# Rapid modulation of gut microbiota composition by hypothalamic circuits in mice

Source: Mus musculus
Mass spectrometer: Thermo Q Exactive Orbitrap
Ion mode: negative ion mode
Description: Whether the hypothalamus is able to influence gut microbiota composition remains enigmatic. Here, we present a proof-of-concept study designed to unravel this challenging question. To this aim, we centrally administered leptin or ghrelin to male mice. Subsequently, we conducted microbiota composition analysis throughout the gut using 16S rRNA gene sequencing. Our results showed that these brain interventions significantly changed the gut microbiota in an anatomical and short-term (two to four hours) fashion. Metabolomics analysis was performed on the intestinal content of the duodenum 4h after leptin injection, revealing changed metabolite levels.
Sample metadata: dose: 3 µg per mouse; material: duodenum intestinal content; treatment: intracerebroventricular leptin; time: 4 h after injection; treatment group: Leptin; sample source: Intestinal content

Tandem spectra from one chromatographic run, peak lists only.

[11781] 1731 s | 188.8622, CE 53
61.9883 = 1000
91.8800 = 167
91.9921 = 296
142.8709 = 302

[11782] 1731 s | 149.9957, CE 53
65.8540 = 628
75.6859 = 961
76.1966 = 799
77.6820 = 701
91.9897 = 1000
124.4774 = 737
129.6933 = 769

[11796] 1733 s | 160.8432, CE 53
51.8816 = 18
52.0918 = 16
66.4872 = 19
83.7839 = 18
141.4432 = 18
160.8434 = 1000

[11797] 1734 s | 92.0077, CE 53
51.4399 = 923
51.6943 = 781
52.4021 = 854
54.4450 = 1000
63.5189 = 888

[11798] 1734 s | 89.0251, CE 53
77.0275 = 39
89.0251 = 1000

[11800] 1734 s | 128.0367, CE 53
91.8262 = 109
91.9884 = 133
101.0650 = 124
126.5050 = 144
128.0371 = 1000

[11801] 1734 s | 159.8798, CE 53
61.9883 = 1000
83.9762 = 162
91.9929 = 206
124.0762 = 174
141.8693 = 615
150.9178 = 139
159.8799 = 553

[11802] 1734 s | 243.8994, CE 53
53.0065 = 39
53.9679 = 38
61.9883 = 1000
81.8927 = 47
104.9184 = 57

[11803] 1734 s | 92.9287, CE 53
59.0860 = 268
65.0145 = 905
65.9985 = 352
92.9290 = 1000

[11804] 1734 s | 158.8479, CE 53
64.2196 = 219
75.6027 = 254
80.1401 = 208
91.9927 = 375
97.9807 = 236
158.8480 = 1000

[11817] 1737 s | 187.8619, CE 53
61.9883 = 1000
141.8695 = 597
159.8800 = 395
187.8621 = 63

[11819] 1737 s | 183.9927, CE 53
57.9757 = 43
68.9958 = 1000
69.9992 = 393
102.9619 = 26
112.9870 = 121
113.9903 = 239

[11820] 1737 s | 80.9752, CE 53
51.3597 = 812
52.9871 = 928
53.1976 = 889
66.3294 = 960
67.4283 = 1000
70.1670 = 897

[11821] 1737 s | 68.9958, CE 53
67.7569 = 158
69.0095 = 1000

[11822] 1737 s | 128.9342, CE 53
84.9437 = 1000
91.9871 = 136
91.9923 = 238
110.9164 = 97

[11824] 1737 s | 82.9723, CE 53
57.3578 = 687
58.6145 = 659
61.9412 = 677
72.1102 = 1000

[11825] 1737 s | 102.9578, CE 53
61.9883 = 1000
77.8688 = 323
86.2563 = 368

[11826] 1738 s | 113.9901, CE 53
60.9909 = 361
68.9958 = 734
69.9992 = 1000
87.9920 = 386
91.9896 = 483
95.9188 = 407

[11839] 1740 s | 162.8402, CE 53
61.9883 = 783
91.9931 = 32
151.0773 = 32
162.8405 = 1000

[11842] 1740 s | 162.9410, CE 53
56.2668 = 28
61.9883 = 1000
92.7967 = 29
112.8200 = 29
118.5996 = 30
122.7092 = 39
138.6171 = 33
140.9731 = 34

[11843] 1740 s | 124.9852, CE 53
59.9348 = 38
61.9884 = 1000
91.9910 = 64
96.9612 = 76

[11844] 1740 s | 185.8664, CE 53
51.0521 = 147
61.9882 = 1000
78.0584 = 192
91.9899 = 184
139.8748 = 816
157.8848 = 419

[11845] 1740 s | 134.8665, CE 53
65.0146 = 338
81.9071 = 116
92.0263 = 903
97.9538 = 127
134.8667 = 1000

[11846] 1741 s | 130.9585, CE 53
53.8889 = 551
57.2581 = 795
61.9885 = 847
69.4295 = 692
84.5455 = 749
91.9891 = 1000
101.2442 = 673
108.4366 = 794

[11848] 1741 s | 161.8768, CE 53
91.9891 = 705
98.0746 = 500
143.8665 = 1000
158.9154 = 612
161.8770 = 835

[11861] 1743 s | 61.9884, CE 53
61.9883 = 1000

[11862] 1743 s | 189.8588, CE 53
61.9883 = 1000
91.9920 = 21
143.8666 = 451
161.8772 = 320
189.8598 = 54

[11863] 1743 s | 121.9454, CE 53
61.0464 = 21
61.9883 = 1000
63.9928 = 32
91.9907 = 43
106.9356 = 26
118.9851 = 29

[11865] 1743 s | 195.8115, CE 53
61.9883 = 424
91.9912 = 174
149.8443 = 196
160.8437 = 1000
171.8682 = 177
177.9322 = 180
195.8115 = 227

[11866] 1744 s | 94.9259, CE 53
78.9868 = 352
80.0367 = 384
91.9899 = 1000
94.9259 = 506

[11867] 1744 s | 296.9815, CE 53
54.9129 = 151
60.0785 = 169
68.9959 = 1000
72.0089 = 180
91.9887 = 276
112.9872 = 201
119.0516 = 233
161.8436 = 188
183.0131 = 247
278.2520 = 198

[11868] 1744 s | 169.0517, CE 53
54.1225 = 748
57.0648 = 741
57.2172 = 739
61.3139 = 812
62.5515 = 823
69.1749 = 839
72.3042 = 928
73.1829 = 889
74.7881 = 883
91.9930 = 1000

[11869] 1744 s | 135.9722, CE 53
54.0548 = 70
61.9884 = 1000
91.9920 = 207
125.0962 = 81
135.9726 = 145

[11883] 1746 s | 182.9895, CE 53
68.9958 = 1000
112.9871 = 266

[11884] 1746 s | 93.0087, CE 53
65.0146 = 591
65.9986 = 422
79.0931 = 219
88.8962 = 200
93.0105 = 1000

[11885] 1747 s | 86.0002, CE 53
65.7369 = 62
74.7803 = 64
76.5858 = 63
86.0002 = 1000

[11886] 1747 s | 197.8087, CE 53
61.9883 = 1000
68.9961 = 163
108.9094 = 132
160.8442 = 263
162.8411 = 805
197.8090 = 283

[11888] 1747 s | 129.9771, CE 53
61.9883 = 1000
77.0803 = 40
83.8793 = 40
86.0317 = 42

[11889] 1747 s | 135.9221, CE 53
61.9883 = 1000
80.9777 = 73
92.0848 = 78

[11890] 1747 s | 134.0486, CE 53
91.9904 = 464
92.0263 = 311
107.0378 = 694
134.0487 = 1000

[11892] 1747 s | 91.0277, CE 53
51.0513 = 803
88.7464 = 1000

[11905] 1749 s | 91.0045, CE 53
68.6194 = 1000

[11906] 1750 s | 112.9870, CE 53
68.9958 = 1000
112.9870 = 45

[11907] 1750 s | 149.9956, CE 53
90.8639 = 204
91.9938 = 258
106.0064 = 468
149.9957 = 1000

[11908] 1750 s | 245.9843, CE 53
61.9883 = 1000
91.9916 = 25

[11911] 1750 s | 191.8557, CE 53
51.9370 = 54
61.9884 = 1000
65.0034 = 64
78.8973 = 66
91.9919 = 97
92.9989 = 81
145.8638 = 491
163.8739 = 238

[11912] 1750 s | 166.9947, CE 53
51.4960 = 125
53.4891 = 139
55.5315 = 149
56.8209 = 151
68.9959 = 1000
70.1608 = 136
81.4819 = 160
86.7319 = 170
103.3955 = 161
108.6585 = 164
125.2683 = 201
140.3231 = 160

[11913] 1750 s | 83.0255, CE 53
74.1625 = 103
78.4006 = 122
83.0256 = 1000

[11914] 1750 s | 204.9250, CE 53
60.0821 = 41
61.9884 = 1000
62.0300 = 50
72.0853 = 51
91.9912 = 90
98.9536 = 62
112.0686 = 58

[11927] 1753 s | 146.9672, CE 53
61.9883 = 1000

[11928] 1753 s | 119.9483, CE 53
61.9884 = 1000
